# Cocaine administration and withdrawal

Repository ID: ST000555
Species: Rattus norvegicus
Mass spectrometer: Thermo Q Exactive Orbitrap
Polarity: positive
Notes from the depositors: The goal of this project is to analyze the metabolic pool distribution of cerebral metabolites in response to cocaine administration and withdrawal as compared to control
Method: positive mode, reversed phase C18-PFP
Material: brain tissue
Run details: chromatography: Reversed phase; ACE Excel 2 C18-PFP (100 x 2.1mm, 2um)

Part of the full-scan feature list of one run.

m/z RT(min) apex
870.7 3.63 4.5e4
869.4 3.63 4.4e4
438.2 3.63 4.1e4
893.9 3.63 4.0e4
467.9 3.63 3.7e4
864.0 3.63 3.7e4
908.7 3.63 3.5e4
421.2 3.63 3.5e4
693.4 3.63 3.4e4
952.7 3.63 3.2e4
927.8 3.63 3.2e4
899.3 3.63 3.2e4
914.5 3.64 1.2e5
913.7 3.64 9.7e4
789.5 3.64 9.4e4
717.9 3.64 7.0e4
897.1 3.64 6.0e4
749.2 3.64 4.8e4
935.6 3.64 4.7e4
377.2 3.64 4.4e4
907.8 3.64 3.5e4
864.5 3.64 3.2e4
905.9 3.64 6.4e4
813.6 3.64 5.7e4
745.7 3.64 3.6e4
818.2 3.65 3.3e4
682.5 3.66 5.9e4
394.2 3.66 5.6e4
273.2 3.66 3.4e4
817.4 3.66 3.2e4
855.4 3.66 3.1e4
722.1 3.67 4.6e4
89.2 3.67 3.4e4
345.2 3.67 4.2e4
392.8 3.68 1.0e5
784.5 3.68 4.6e4
384.3 3.68 4.5e4
97.9 3.68 3.6e4
403.7 3.68 3.6e4
730.4 3.68 3.2e4
352.3 3.69 1.2e5
834.9 3.69 4.3e4
460.4 3.69 4.2e4
948.9 3.69 3.3e4
461.5 3.69 3.4e4
836.5 3.71 1.3e5
669.6 3.71 9.4e4
382.0 3.71 4.9e4
973.1 3.71 3.2e4
902.5 3.72 4.3e4
540.3 3.72 4.1e4
971.0 3.72 4.0e4
849.5 3.72 3.5e4
914.1 3.72 5.8e4
912.8 3.72 4.8e4
562.6 3.72 4.6e4
183.0 3.73 1.3e5
913.5 3.73 7.8e4
414.5 3.73 7.7e4
416.2 3.73 6.6e4
431.0 3.73 6.5e4
942.0 3.73 6.2e4
312.4 3.73 5.8e4
827.9 3.73 5.6e4
787.2 3.73 4.4e4
321.4 3.73 3.9e4
814.1 3.73 3.6e4
272.1 3.73 3.1e4
396.0 3.73 3.1e4
172.2 3.74 1.3e5
415.1 3.74 1.2e5
828.6 3.74 1.1e5
168.1 3.74 1.1e5
407.1 3.74 1.0e5
998.5 3.74 9.2e4
490.0 3.74 9.1e4
429.9 3.74 7.7e4
933.2 3.74 6.3e4
942.6 3.74 6.2e4
409.0 3.74 5.8e4
330.2 3.74 5.4e4
406.3 3.74 5.4e4
410.0 3.74 5.2e4
482.5 3.74 5.1e4
363.3 3.74 4.9e4
467.0 3.74 4.7e4
555.6 3.74 4.7e4
727.2 3.74 4.3e4
833.8 3.74 4.2e4
805.9 3.74 4.1e4
311.1 3.74 3.5e4
385.2 3.74 3.3e4
320.4 3.74 3.2e4
359.2 3.74 8.6e4
999.2 3.74 6.8e4
362.2 3.74 4.1e4
290.0 3.74 4.1e4
121.1 3.74 3.9e4
727.8 3.74 3.3e4
383.3 3.74 3.3e4
775.6 3.74 3.1e4
361.2 3.75 9.1e4
864.2 3.75 7.0e4
345.2 3.75 6.3e4
360.2 3.75 6.1e4
882.0 3.75 4.1e4
865.9 3.75 3.9e4
346.2 3.75 3.8e4
868.9 3.75 3.7e4
926.5 3.75 3.4e4
718.3 3.75 3.3e4
179.5 3.76 1.1e5
863.8 3.76 9.6e4
161.1 3.76 6.9e4
854.1 3.76 5.4e4
997.8 3.76 3.9e4
931.6 3.76 3.8e4
857.2 3.76 3.4e4
941.0 3.76 3.4e4
376.2 3.76 7.5e4
858.5 3.76 5.4e4
925.9 3.76 5.3e4
562.4 3.76 5.1e4
375.3 3.76 4.5e4
960.4 3.76 3.9e4
725.8 3.76 3.8e4
676.0 3.77 1.1e5
276.2 3.77 5.9e4
874.9 3.77 4.4e4
920.6 3.77 4.1e4
831.9 3.77 3.5e4
925.5 3.77 3.4e4
874.3 3.78 1.1e5
898.9 3.78 4.2e4
930.7 3.78 3.4e4
774.8 3.78 3.4e4
125.2 3.78 3.3e4
236.2 3.78 3.2e4
438.3 3.78 6.4e4
911.6 3.78 5.1e4
927.9 3.78 4.5e4
504.3 3.78 4.2e4
677.5 3.78 3.2e4
436.9 3.79 1.2e5
710.6 3.79 1.1e5
103.2 3.79 7.1e4
584.4 3.79 6.5e4
873.7 3.79 6.2e4
954.6 3.79 5.1e4
447.8 3.79 4.9e4
428.2 3.79 3.8e4
916.4 3.79 3.6e4
275.3 3.79 3.5e4
934.5 3.79 3.2e4
853.2 3.80 6.5e4
313.1 3.80 5.2e4
935.6 3.80 5.2e4
935.1 3.81 6.4e4
879.6 3.81 1.1e5
924.0 3.81 4.0e4
904.3 3.81 3.8e4
997.3 3.81 3.2e4
885.6 3.81 3.1e4
606.5 3.82 7.7e4
490.1 3.82 5.3e4
947.0 3.82 3.1e4
879.0 3.82 8.5e4
939.8 3.82 3.5e4
896.7 3.83 1.0e5
165.1 3.83 8.3e4
903.0 3.83 7.9e4
460.3 3.83 7.2e4
929.4 3.83 6.8e4
193.2 3.83 5.2e4
898.1 3.83 4.7e4
230.1 3.83 4.6e4
909.4 3.83 4.4e4
912.4 3.83 4.1e4
272.0 3.83 3.5e4
888.4 3.83 3.3e4
932.2 3.83 3.1e4
891.7 3.84 9.3e4
902.3 3.84 8.6e4
971.5 3.84 6.0e4
211.1 3.84 5.9e4
896.2 3.84 5.6e4
969.6 3.84 5.6e4
450.2 3.84 5.3e4
964.1 3.84 5.0e4
459.4 3.84 4.7e4
990.6 3.84 4.1e4
910.8 3.84 4.1e4
945.8 3.84 3.7e4
939.1 3.84 3.6e4
977.0 3.84 3.3e4
875.4 3.84 3.2e4
936.8 3.84 3.1e4
967.4 3.84 3.1e4
228.1 3.85 9.1e4
970.6 3.85 6.1e4
315.1 3.85 4.7e4
946.4 3.85 3.8e4
229.1 3.85 3.6e4
859.2 3.85 3.5e4
386.2 3.85 3.3e4
972.0 3.85 3.2e4
744.1 3.85 1.2e5
952.5 3.85 6.8e4
963.8 3.85 5.7e4
351.1 3.85 4.8e4
912.0 3.85 4.7e4
340.3 3.85 4.6e4
778.9 3.85 3.8e4
714.8 3.86 8.4e4
857.8 3.86 8.1e4
317.3 3.86 4.9e4
628.9 3.86 4.4e4
316.2 3.86 3.4e4
868.4 3.86 3.1e4
206.1 3.87 1.4e5
779.8 3.87 1.0e5
333.2 3.87 7.2e4
189.1 3.87 6.8e4
496.2 3.87 3.9e4
852.3 3.87 3.3e4
374.4 3.87 5.1e4
548.5 3.87 3.3e4
321.1 3.88 1.2e5
482.2 3.88 6.5e4
767.1 3.88 3.6e4
628.4 3.89 5.9e4
472.3 3.89 5.5e4
334.2 3.89 1.3e5
352.1 3.89 1.2e5
303.2 3.89 1.2e5
324.3 3.89 1.1e5
480.8 3.89 9.2e4
634.5 3.89 7.4e4
401.1 3.89 7.2e4
725.0 3.89 6.1e4
404.1 3.89 6.0e4
620.9 3.89 5.4e4
849.7 3.89 5.2e4
402.1 3.89 5.1e4
623.6 3.89 4.6e4
916.6 3.89 4.4e4
412.3 3.89 4.3e4
635.9 3.89 4.0e4
650.5 3.89 4.0e4
657.2 3.89 4.0e4
134.3 3.89 3.9e4
411.2 3.89 3.6e4
966.2 3.89 3.4e4
656.3 3.89 3.3e4
754.1 3.89 3.3e4
652.7 3.89 3.1e4
850.0 3.90 1.1e5
325.3 3.90 6.2e4
410.2 3.90 5.5e4
922.9 3.90 5.0e4
651.2 3.90 3.7e4
391.1 3.90 3.5e4
403.1 3.90 3.3e4
861.3 3.90 3.1e4
740.8 3.90 3.1e4
735.5 3.91 3.8e4
953.0 3.91 3.5e4
976.9 3.91 3.3e4
923.4 3.91 3.2e4
408.0 3.91 9.3e4
222.1 3.91 7.4e4
526.5 3.91 3.6e4
173.1 3.92 1.2e5
190.2 3.92 6.7e4
504.3 3.92 5.0e4
672.7 3.92 3.4e4
455.4 3.93 1.1e5
454.5 3.93 3.3e4
972.7 3.94 1.2e5
502.8 3.94 6.7e4
974.1 3.94 4.6e4
514.1 3.94 3.9e4
494.2 3.94 3.7e4
965.8 3.94 6.8e4
969.6 3.94 6.1e4
811.0 3.94 4.5e4
284.0 3.94 4.2e4
880.9 3.94 3.2e4
963.8 3.95 7.4e4
164.2 3.95 5.4e4
977.4 3.95 5.2e4
967.2 3.95 4.8e4
224.2 3.95 4.8e4
936.4 3.95 4.1e4
981.2 3.95 4.0e4
274.2 3.95 3.5e4
212.0 3.96 1.3e5
973.3 3.96 1.0e5
147.1 3.96 9.0e4
976.0 3.96 6.7e4
159.2 3.96 5.7e4
904.1 3.96 5.1e4
211.3 3.96 4.9e4
985.6 3.96 3.9e4
968.8 3.96 3.6e4
912.2 3.96 1.1e5
294.1 3.96 1.1e5
293.0 3.96 1.0e5
966.6 3.96 4.0e4
875.7 3.96 3.9e4
986.2 3.96 3.4e4
924.6 3.96 3.1e4
154.3 3.96 3.1e4
524.9 3.97 7.3e4
856.3 3.97 6.0e4
146.2 3.97 5.7e4
317.2 3.97 5.3e4
964.0 3.97 5.1e4
971.2 3.97 5.0e4
526.4 3.97 4.9e4
642.1 3.97 4.3e4
847.2 3.97 4.2e4
535.9 3.97 3.7e4
844.3 3.97 3.3e4
772.6 3.97 3.3e4
818.5 3.97 3.3e4
814.5 3.97 3.1e4
884.0 3.98 7.0e4
903.9 3.98 5.5e4
964.7 3.98 4.2e4
808.3 3.98 3.6e4
516.2 3.98 3.5e4
921.1 3.98 3.4e4
836.6 3.98 3.4e4
318.2 3.98 3.2e4
830.3 3.99 6.9e4
305.2 3.99 5.2e4
902.2 3.99 4.7e4
921.6 3.99 4.3e4
901.0 3.99 4.2e4
841.2 3.99 3.8e4
830.6 3.99 1.3e5
95.6 3.99 7.1e4
895.9 3.99 6.3e4
797.7 3.99 5.7e4
938.0 3.99 5.6e4
870.0 3.99 4.9e4
823.4 3.99 3.7e4
792.8 3.99 3.4e4
225.2 3.99 3.2e4
483.5 3.99 3.1e4
901.6 4.00 6.1e4
548.5 4.00 4.9e4
890.3 4.00 4.6e4
546.8 4.01 7.9e4
792.0 4.01 4.0e4
242.1 4.01 3.6e4
939.5 4.01 3.4e4
722.3 4.01 5.1e4
942.7 4.01 3.8e4
998.0 4.01 3.3e4
538.2 4.01 3.2e4
723.0 4.02 8.4e4
733.6 4.02 4.0e4
498.5 4.02 3.6e4
524.4 4.02 3.2e4
730.0 4.02 3.1e4
743.5 4.03 4.7e4
298.2 4.03 4.1e4
315.2 4.03 3.2e4
811.8 4.03 4.8e4
790.3 4.03 4.7e4
875.5 4.03 4.4e4
967.5 4.03 4.2e4
744.2 4.03 3.9e4
740.5 4.03 3.4e4
962.3 4.03 3.3e4
927.1 4.03 3.1e4
773.8 4.04 1.1e5
775.6 4.04 7.4e4
786.0 4.04 7.1e4
776.6 4.04 7.0e4
374.2 4.04 6.8e4
973.0 4.04 6.0e4
969.8 4.04 5.8e4
918.0 4.04 4.0e4
428.4 4.04 3.7e4
863.2 4.04 3.4e4
795.6 4.04 3.3e4
812.6 4.05 1.1e5
804.1 4.05 1.0e5
774.3 4.05 8.0e4
925.5 4.05 7.5e4
569.0 4.05 7.1e4
786.8 4.05 7.1e4
907.2 4.05 6.5e4
391.2 4.05 5.7e4
783.3 4.05 5.6e4
878.0 4.05 5.2e4
903.4 4.05 4.7e4
